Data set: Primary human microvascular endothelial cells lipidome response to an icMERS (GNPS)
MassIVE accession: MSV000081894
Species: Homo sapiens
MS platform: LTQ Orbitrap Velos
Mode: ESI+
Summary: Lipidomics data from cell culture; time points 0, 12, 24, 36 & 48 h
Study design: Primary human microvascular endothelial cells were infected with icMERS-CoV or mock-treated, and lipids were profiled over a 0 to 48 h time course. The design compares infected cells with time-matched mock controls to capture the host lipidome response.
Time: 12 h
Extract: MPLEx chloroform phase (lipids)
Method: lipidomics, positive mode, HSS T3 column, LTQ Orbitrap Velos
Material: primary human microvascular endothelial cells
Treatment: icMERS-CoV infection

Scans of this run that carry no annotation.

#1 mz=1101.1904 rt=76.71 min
437.4122  31, 452.3008  24, 480.6912  27, 493.5663  35, 507.6993  37, 605.5582  34, 689.8505  59, 692.0788  39, 696.1589  41, 715.9756  36, 717.7988  43, 738.0256  24, 745.8698  31, 802.0426  35, 827.8923  25, 829.9788  42, 957.3115  26, 970.2886  44, 972.3485  43, 1018.1259  52, 1021.7405  28, 1025.2745  74, 1026.1960  79, 1027.3947  52, 1038.2596  59, 1043.2245  43, 1044.2913  28, 1046.2672  79, 1048.3295  448, 1053.4061  32, 1065.0261  105, 1066.2540  754, 1073.2065  29, 1082.6699  58, 1083.4490  425, 1084.3749  1000

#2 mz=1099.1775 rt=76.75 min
325.3048  33, 395.4270  50, 493.5348  61, 535.6898  34, 573.7247  41, 591.8003  35, 657.9812  53, 688.9167  31, 689.9942  40, 717.9368  39, 731.9156  69, 745.1773  33, 745.8984  46, 772.9556  34, 821.7145  32, 827.3546  30, 858.1797  31, 880.0457  36, 899.8842  48, 911.7313  34, 967.6791  39, 1009.2341  39, 1011.0555  31, 1012.2542  38, 1025.3705  73, 1026.4095  37, 1027.2267  42, 1039.1740  150, 1040.3319  34, 1043.4562  57, 1046.1403  108, 1063.4106  60, 1064.3429  748, 1065.2269  59, 1081.3766  672, 1082.2944  1000

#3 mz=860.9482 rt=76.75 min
184.0729  64, 282.3148  22, 296.3304  49, 300.3252  219, 328.3566  17, 338.3768  14, 352.3930  30, 356.3878  128, 842.9397  41, 860.9486  1000

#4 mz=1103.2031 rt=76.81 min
1047.4983  17, 1048.1991  48, 1050.2036  40, 1054.1724  18, 1066.4611  19, 1067.3400  117, 1068.2708  70, 1084.2593  53, 1085.2242  1000, 1086.2192  121

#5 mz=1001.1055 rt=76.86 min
208.8110  27, 211.2652  27, 252.7266  31, 342.3317  92, 524.7549  28, 535.4101  25, 536.6621  25, 551.5840  20, 576.8598  20, 579.8528  26, 605.7466  27, 607.6152  28, 621.7582  38, 664.9380  30, 671.7529  29, 676.2625  32, 706.7732  22, 716.9094  20, 804.8976  34, 814.1826  19, 851.3489  29, 887.0829  19, 889.1230  23, 896.4174  19, 903.2139  76, 940.5745  44, 943.3561  46, 945.1976  64, 964.9927  67, 966.2807  371, 967.3735  57, 969.1852  35, 971.3663  49, 981.9606  52, 983.3018  517, 984.2435  1000

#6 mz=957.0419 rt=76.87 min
95.0850  71, 97.1004  68, 105.9491  23, 109.1007  59, 111.1163  53, 123.1165  77, 125.1329  41, 145.1657  26, 152.8271  23, 267.9211  26, 272.2413  29, 367.2485  26, 412.7499  29, 520.8440  25, 526.7509  26, 925.4149  30, 939.0385  53, 957.0401  1000

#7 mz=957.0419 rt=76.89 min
657.7093  19, 899.9114  15, 921.0994  30, 922.0626  276, 923.0475  22, 926.2160  11, 938.2093  49, 939.1624  305, 940.0715  1000

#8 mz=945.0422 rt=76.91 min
97.1006  130, 111.1164  134, 224.1896  46, 229.7470  45, 233.2142  43, 234.8495  48, 277.1767  43, 306.6965  47, 338.3763  60, 339.1458  40, 356.3869  153, 449.4608  42, 719.0875  50, 727.1309  53, 927.0201  96, 945.0439  1000

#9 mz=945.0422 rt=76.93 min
356.3475  13, 899.2178  11, 927.0740  214, 928.1295  1000

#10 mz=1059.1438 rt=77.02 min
131.0153  432, 164.8292  483, 189.0095  401, 201.1261  1000, 293.7733  414, 331.6814  455, 425.7290  409, 454.7332  445, 467.2015  489, 490.7094  445, 522.1968  388, 601.2688  431, 609.8829  407, 626.5422  528, 627.2128  507, 645.8271  537, 743.3279  451, 824.9686  486, 1028.6703  496

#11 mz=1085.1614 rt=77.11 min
831.6376  10, 992.1668  15, 1011.2430  52, 1027.3455  17, 1032.2563  157, 1050.2078  1000, 1067.3070  154, 1068.2729  343

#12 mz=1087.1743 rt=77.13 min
994.4004  16, 1027.0588  19, 1032.4733  11, 1033.4526  17, 1034.3920  75, 1051.3101  63, 1052.2770  591, 1069.1980  58, 1070.2966  1000
